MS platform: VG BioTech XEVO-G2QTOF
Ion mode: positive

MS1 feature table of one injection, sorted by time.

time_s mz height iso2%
97 346.123 3.7e2 -
97 437.981 2.7e2 -
97 295.197 2.4e2 -
98 215.141 2.5e2 -
98 172.061 2.4e2 -
98 219.048 1.2e2 -
98 393.974 2.9e2 -
98 295.189 1.8e2 -
98 230.139 1.5e2 -
98 256.086 1.3e2 -
99 186.958 2.4e2 -
99 135.948 1.5e2 -
99 144.064 1.3e2 -
99 146.132 1.4e2 -
99 96.961 1.1e2 -
100 182.081 4.8e2 -
100 130.964 2.2e2 -
100 158.118 1.6e2 -
100 206.063 1.2e2 -
100 143.950 1.1e2 -
100 277.066 2.4e2 -
100 166.083 1.4e2 -
100 123.055 2.7e2 -
100 175.028 1.9e2 -
100 116.070 1.8e2 -
100 188.088 1.2e2 -
100 360.145 1.7e2 -
100 172.096 1.6e2 -
100 242.982 1.2e2 -
101 277.075 2.3e2 -
101 160.111 1.7e2 -
101 345.096 2.1e2 -
101 159.965 1.3e2 -
101 287.979 1.2e2 -
101 278.123 3.1e2 -
101 381.080 2.0e2 -
102 201.961 2.0e2 -
102 174.075 1.5e2 -
102 360.140 1.3e2 -
102 232.151 1.2e2 -
102 183.084 1.5e2 -
102 172.058 2.9e2 -
102 132.139 1.9e2 -
102 158.044 1.7e2 -
102 210.111 1.7e2 -
102 252.138 1.4e2 -
102 166.087 1.3e2 -
103 128.950 2.4e2 -
103 135.945 1.4e2 -
103 206.017 1.2e2 -
103 190.071 4.4e2 -
103 204.031 3.4e2 -
103 215.135 2.2e2 -
103 230.137 1.2e2 -
103 138.054 1.1e2 -
103 172.061 3.3e2 -
103 278.127 2.5e2 -
103 279.666 2.3e2 -
103 292.024 1.9e2 -
103 117.933 1.1e2 -
105 101.022 4.3e2 -
105 227.142 2.6e2 -
105 145.050 2.3e2 -
105 147.043 1.6e2 -
105 145.014 1.1e2 -
106 501.276 3.7e2 -
106 275.018 3.1e2 -
106 188.092 2.6e2 -
106 440.064 2.3e2 -
106 157.010 2.0e2 -
106 239.115 2.0e2 -
106 163.058 1.6e2 -
107 230.156 4.4e2 -
107 234.113 4.4e2 -
107 176.091 4.2e2 -
107 250.130 3.8e2 -
107 159.029 2.8e2 -
107 242.065 2.1e2 -
107 142.048 1.8e2 -
107 123.040 1.8e2 -
107 181.051 1.5e2 -
107 501.261 1.5e2 -
107 142.121 1.2e2 -
107 85.026 1.1e2 -
108 203.081 3.5e2 -
108 158.117 1.6e2 -
108 143.082 1.6e2 -
108 226.071 1.4e2 -
108 191.050 1.3e2 -
108 158.059 1.2e2 -
108 288.111 1.1e2 -
109 307.081 4.9e2 -
109 103.040 1.5e2 -
109 295.152 1.5e2 -
109 160.094 1.3e2 -
110 403.673 3.7e2 -
110 330.151 2.0e2 -
110 416.187 1.9e2 -
110 130.085 1.8e2 -
110 321.095 1.4e2 -
